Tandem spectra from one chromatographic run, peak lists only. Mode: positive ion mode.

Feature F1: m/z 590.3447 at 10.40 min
175.0638 | 137 / 264.2683 | 141 / 312.1212 | 999 / 312.1953 | 135
313.1254 | 253 / 334.1065 | 140 / 407.2755 | 85 / 529.8902 | 80
548.3357 | 93 / 590.3427 | 220

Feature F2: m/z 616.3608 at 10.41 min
312.1225 | 999 / 313.1272 | 212 / 334.1042 | 151 / 335.1122 | 41
616.3594 | 165

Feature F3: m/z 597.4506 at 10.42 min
159.0683 | 126 / 175.0627 | 162 / 286.1782 | 268 / 288.1955 | 368
289.1967 | 121 / 301.2126 | 239 / 317.2072 | 219 / 319.2243 | 999
320.2267 | 188 / 597.4484 | 456

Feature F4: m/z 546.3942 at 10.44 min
260.1634 | 999 / 261.1669 | 189 / 268.1684 | 271 / 269.1725 | 78
284.1636 | 68

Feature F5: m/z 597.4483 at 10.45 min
159.0679 | 368 / 175.0615 | 381 / 264.2693 | 190 / 286.1808 | 188
288.1964 | 731 / 301.2097 | 216 / 317.2093 | 223 / 319.2236 | 999
320.2255 | 225 / 597.4496 | 776

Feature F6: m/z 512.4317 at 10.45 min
198.1455 | 212 / 224.1615 | 202 / 258.1486 | 999 / 259.1515 | 184
272.1894 | 184 / 276.1582 | 185 / 326.3059 | 276 / 363.1700 | 139
482.3991 | 136 / 512.4247 | 435

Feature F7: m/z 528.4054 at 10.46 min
159.0693 | 123 / 242.1530 | 809 / 243.1559 | 181 / 244.1700 | 196
260.1656 | 999 / 261.1678 | 260 / 340.2621 | 97 / 370.2739 | 477
386.2722 | 207 / 526.4128 | 171

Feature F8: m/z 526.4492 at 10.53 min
186.1480 | 260 / 187.1519 | 105 / 242.1532 | 999 / 243.1568 | 257
260.1649 | 171 / 352.3221 | 67 / 370.2722 | 92 / 426.3585 | 92
524.4088 | 76 / 526.4435 | 182

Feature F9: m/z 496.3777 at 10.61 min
228.1945 | 69 / 232.1323 | 55 / 242.1530 | 106 / 260.1635 | 999
261.1672 | 201 / 354.3385 | 65 / 494.4347 | 92

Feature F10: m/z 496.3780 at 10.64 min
232.1320 | 448 / 233.1399 | 46 / 260.1639 | 999 / 261.1670 | 122
286.1799 | 106 / 494.4363 | 63

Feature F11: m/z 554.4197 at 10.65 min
86.0606 | 41 / 193.0820 | 45 / 260.1632 | 999 / 261.1646 | 130
286.2004 | 133 / 287.1985 | 69 / 313.1813 | 247 / 314.1840 | 49
354.3341 | 74 / 554.4243 | 90

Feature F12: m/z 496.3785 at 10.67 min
232.1332 | 387 / 233.1332 | 103 / 242.1495 | 63 / 244.1689 | 77
260.1630 | 999 / 261.1649 | 292 / 286.1814 | 83 / 287.1794 | 51
494.4359 | 218 / 494.5646 | 55

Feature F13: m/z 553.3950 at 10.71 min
260.1680 | 47 / 263.1993 | 168 / 312.1767 | 98 / 313.1825 | 999
314.1846 | 226 / 315.1791 | 119 / 553.3958 | 639

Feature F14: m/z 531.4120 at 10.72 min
71.0867 | 63 / 85.1044 | 121 / 105.0014 | 999 / 106.9979 | 112
113.1318 | 44 / 123.0137 | 86 / 177.0231 | 73 / 273.1874 | 72
291.2042 | 48 / 345.2124 | 117

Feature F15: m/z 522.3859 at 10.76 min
260.1619 | 999 / 261.1639 | 335

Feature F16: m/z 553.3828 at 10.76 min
263.1944 | 59 / 313.1767 | 999 / 314.1792 | 172 / 315.1743 | 68
553.3840 | 481

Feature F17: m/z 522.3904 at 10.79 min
260.1633 | 999 / 261.1667 | 300 / 520.2690 | 62

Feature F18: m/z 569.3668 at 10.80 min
260.1643 | 103 / 261.1714 | 108 / 264.2665 | 393 / 265.2715 | 211
282.2836 | 126 / 286.1796 | 999 / 287.1838 | 241 / 288.1961 | 342
289.1958 | 99 / 304.1916 | 149

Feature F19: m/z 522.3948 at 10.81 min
162.0550 | 88 / 198.0940 | 97 / 258.1483 | 592 / 259.1573 | 90
260.1628 | 999 / 261.1670 | 326 / 268.1706 | 72 / 270.1882 | 112
520.2703 | 78 / 522.3878 | 68

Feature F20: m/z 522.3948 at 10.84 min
153.1403 | 56 / 159.0685 | 60 / 191.1024 | 57 / 258.1485 | 999
259.1533 | 59 / 260.1640 | 646 / 261.1695 | 133 / 268.1688 | 60
284.1653 | 171 / 520.2590 | 112

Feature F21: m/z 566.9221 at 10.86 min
252.2674 | 138 / 260.1644 | 199 / 264.2672 | 999 / 265.2701 | 326
282.2780 | 496 / 286.1802 | 437 / 288.1929 | 114 / 299.3092 | 84
310.3128 | 208 / 311.3144 | 89

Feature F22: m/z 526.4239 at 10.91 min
160.0662 | 49 / 260.1653 | 43 / 268.1686 | 157 / 269.1683 | 40
270.1844 | 999 / 271.1876 | 121 / 288.1976 | 45 / 386.2644 | 41
526.4208 | 167

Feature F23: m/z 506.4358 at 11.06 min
193.0817 | 27 / 260.1648 | 39 / 269.1708 | 45 / 270.1830 | 114
271.1862 | 38 / 333.2158 | 27 / 503.6588 | 33 / 504.5074 | 29
506.4365 | 999

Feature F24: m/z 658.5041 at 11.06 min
123.0421 | 91 / 133.1020 | 87 / 209.1146 | 70 / 240.1560 | 79
258.1725 | 96 / 286.1641 | 153 / 288.1752 | 103 / 546.3875 | 79
656.5249 | 131 / 658.5024 | 999

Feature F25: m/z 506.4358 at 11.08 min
185.1004 | 30 / 253.1140 | 31 / 260.1637 | 61 / 264.2692 | 49
270.1855 | 75 / 271.1886 | 70 / 272.1960 | 49 / 338.1972 | 32
504.4161 | 66 / 506.4357 | 999

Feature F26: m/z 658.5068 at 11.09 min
107.0823 | 97 / 163.0704 | 104 / 260.1667 | 89 / 276.1776 | 98
286.1645 | 419 / 287.1660 | 88 / 355.3327 | 86 / 365.3144 | 94
383.3229 | 88 / 658.5042 | 999

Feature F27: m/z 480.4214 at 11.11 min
169.0426 | 32 / 181.0830 | 33 / 192.0724 | 31 / 216.0023 | 37
224.1625 | 45 / 231.1671 | 35 / 244.1700 | 33 / 267.1234 | 44
478.4021 | 77 / 480.4187 | 999

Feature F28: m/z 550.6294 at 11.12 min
228.1919 | 52 / 242.1533 | 59 / 258.1480 | 56 / 260.1656 | 129
268.1700 | 373 / 269.1724 | 75 / 270.1856 | 97 / 294.1820 | 76
313.1777 | 88 / 550.6268 | 999

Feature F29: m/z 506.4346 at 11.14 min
260.1620 | 103 / 264.2664 | 61 / 270.1849 | 130 / 271.1881 | 110
272.2022 | 63 / 277.1372 | 32 / 279.2299 | 30 / 503.5281 | 28
504.4195 | 55 / 506.4332 | 999

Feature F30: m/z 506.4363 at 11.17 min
109.0645 | 32 / 260.1614 | 128 / 264.2646 | 37 / 270.1867 | 103
271.1831 | 30 / 272.1997 | 106 / 317.1849 | 29 / 407.1582 | 32
504.4053 | 32 / 506.4357 | 999

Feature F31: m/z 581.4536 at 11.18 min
301.2126 | 999 / 302.2167 | 172 / 581.4532 | 149

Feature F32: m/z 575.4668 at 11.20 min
109.0986 | 76 / 139.0726 | 97 / 147.1196 | 85 / 161.1303 | 76
223.1680 | 108 / 279.2294 | 193 / 294.1860 | 229 / 296.2017 | 242
319.2245 | 220 / 575.4645 | 999

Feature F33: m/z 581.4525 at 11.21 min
301.2129 | 999 / 302.2172 | 271 / 581.4562 | 121

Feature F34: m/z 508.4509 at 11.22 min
163.0747 | 30 / 232.1313 | 28 / 258.1493 | 23 / 264.2696 | 31
270.1882 | 27 / 271.1888 | 25 / 272.2021 | 101 / 273.2053 | 75
506.4344 | 379 / 508.4509 | 999

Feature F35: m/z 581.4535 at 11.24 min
301.2124 | 999 / 302.2161 | 199 / 303.2248 | 51 / 581.4514 | 134

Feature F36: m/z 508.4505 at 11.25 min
132.0885 | 21 / 184.0818 | 22 / 186.1465 | 15 / 244.1737 | 16
270.1848 | 32 / 272.1984 | 85 / 273.2036 | 41 / 298.2776 | 15
506.4360 | 196 / 508.4497 | 999

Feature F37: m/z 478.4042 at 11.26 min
65.0411 | 13 / 95.0868 | 18 / 191.0675 | 11 / 242.1503 | 13
244.1667 | 133 / 245.1693 | 59 / 270.1873 | 14 / 357.9408 | 16
476.3862 | 35 / 478.4022 | 999

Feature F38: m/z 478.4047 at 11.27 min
67.0561 | 16 / 81.0688 | 11 / 159.0691 | 15 / 173.0910 | 11
242.1557 | 11 / 244.1704 | 189 / 245.1733 | 56 / 270.1855 | 21
476.3907 | 20 / 478.4049 | 999

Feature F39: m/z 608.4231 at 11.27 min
251.1281 | 50 / 327.2305 | 47 / 439.2004 | 43 / 525.8963 | 269
526.8936 | 153 / 527.8973 | 105 / 529.8943 | 56 / 543.9027 | 159
562.9189 | 54 / 608.4200 | 999

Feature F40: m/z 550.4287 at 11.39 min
260.1636 | 87 / 268.1688 | 95 / 270.1833 | 88 / 286.1814 | 410
287.1859 | 104 / 288.1950 | 999 / 289.1987 | 164 / 550.4213 | 41

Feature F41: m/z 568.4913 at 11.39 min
154.1285 | 83 / 154.1616 | 111 / 156.1724 | 154 / 228.1951 | 999
229.1987 | 149 / 286.1800 | 93 / 352.3204 | 323 / 410.3582 | 101
426.3588 | 512 / 568.4927 | 650

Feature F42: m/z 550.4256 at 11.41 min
260.1650 | 113 / 270.1840 | 121 / 286.1805 | 265 / 287.1826 | 140
288.1949 | 999 / 289.1997 | 226 / 550.4317 | 71

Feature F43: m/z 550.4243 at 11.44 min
260.1643 | 196 / 268.1689 | 85 / 270.1810 | 244 / 286.1785 | 585
287.1812 | 161 / 288.1953 | 999 / 289.1971 | 310

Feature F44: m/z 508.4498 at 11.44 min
132.0786 | 34 / 136.0381 | 46 / 235.1274 | 36 / 248.1660 | 89
270.1849 | 130 / 272.1630 | 51 / 272.2014 | 113 / 298.2714 | 38
506.4345 | 307 / 508.4491 | 999

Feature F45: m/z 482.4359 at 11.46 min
228.1953 | 28 / 244.1691 | 68 / 251.0887 | 25 / 254.1431 | 20
270.1880 | 62 / 272.2035 | 87 / 273.2053 | 24 / 314.1768 | 24
480.4195 | 154 / 482.4359 | 999

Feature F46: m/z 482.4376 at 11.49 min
101.0718 | 44 / 159.0686 | 33 / 228.1924 | 28 / 244.1690 | 76
265.1053 | 27 / 270.1860 | 63 / 272.2004 | 65 / 338.2990 | 28
480.4172 | 194 / 482.4346 | 999

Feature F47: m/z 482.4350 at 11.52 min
71.0855 | 47 / 113.0594 | 25 / 123.0421 | 32 / 221.1160 | 36
244.1688 | 82 / 270.1814 | 50 / 270.2018 | 26 / 272.2044 | 71
480.4223 | 203 / 482.4338 | 999

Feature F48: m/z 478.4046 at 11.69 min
147.0398 | 42 / 191.0672 | 32 / 275.1617 | 29 / 292.1636 | 31
312.2328 | 44 / 333.2756 | 29 / 374.9519 | 31 / 463.1926 | 32
476.3826 | 60 / 478.4024 | 999

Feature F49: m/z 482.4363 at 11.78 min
71.0841 | 18 / 86.1066 | 18 / 151.0669 | 18 / 244.1707 | 179
245.1732 | 46 / 270.1863 | 26 / 272.2018 | 50 / 326.2492 | 17
480.4185 | 101 / 482.4353 | 999

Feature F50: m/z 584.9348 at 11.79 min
137.0559 | 99 / 255.1135 | 114 / 301.2121 | 999 / 302.2179 | 142
329.1583 | 188 / 331.2214 | 167 / 525.8947 | 289 / 526.8975 | 199
527.8941 | 101 / 543.9095 | 181

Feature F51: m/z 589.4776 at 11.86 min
115.0535 | 53 / 136.0478 | 50 / 195.1003 | 58 / 207.0980 | 51
220.1057 | 51 / 235.1288 | 50 / 331.2270 | 120 / 587.4598 | 113
587.5005 | 82 / 589.4836 | 999

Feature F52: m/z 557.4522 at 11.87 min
301.2118 | 999 / 302.2154 | 241 / 557.4548 | 160

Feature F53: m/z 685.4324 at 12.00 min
223.1348 | 18 / 685.4314 | 999

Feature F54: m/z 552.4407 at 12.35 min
260.1657 | 41 / 288.1948 | 999 / 289.1996 | 215 / 290.2046 | 48
313.1802 | 59 / 550.6276 | 595 / 552.4457 | 73

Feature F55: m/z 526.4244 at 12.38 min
251.0969 | 42 / 260.1637 | 241 / 261.1680 | 92 / 288.1951 | 999
289.1983 | 145

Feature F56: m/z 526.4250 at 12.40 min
260.1630 | 511 / 261.1654 | 84 / 288.1960 | 999 / 289.1976 | 174

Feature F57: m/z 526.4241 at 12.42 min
260.1631 | 999 / 261.1685 | 102 / 288.1948 | 754 / 289.1986 | 121
526.4266 | 52

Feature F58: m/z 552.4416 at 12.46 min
260.1665 | 89 / 261.1632 | 49 / 286.1797 | 191 / 287.1801 | 65
288.1942 | 994 / 289.1988 | 297 / 313.1837 | 132 / 550.6293 | 999
552.4496 | 65

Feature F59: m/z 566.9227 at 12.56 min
300.9045 | 203 / 313.9205 | 108 / 331.9300 | 220 / 343.9313 | 204
355.9353 | 205 / 525.8945 | 388 / 526.8989 | 192 / 529.8906 | 999
530.8928 | 190 / 543.9118 | 157

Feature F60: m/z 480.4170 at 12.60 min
99.0445 | 22 / 101.0631 | 30 / 177.0521 | 25 / 177.0847 | 37
206.1599 | 34 / 231.0636 | 22 / 244.1680 | 144 / 266.1402 | 30
478.4024 | 73 / 480.4178 | 999

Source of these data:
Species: Pseudomonas aeruginosa
Acquired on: impact
Strain: PAO1
Time: 72 h
Medium: Soothill artificial sputum medium
Porcine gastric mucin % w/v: 0.5
Setting: static 24-well plate, 37 C
Study: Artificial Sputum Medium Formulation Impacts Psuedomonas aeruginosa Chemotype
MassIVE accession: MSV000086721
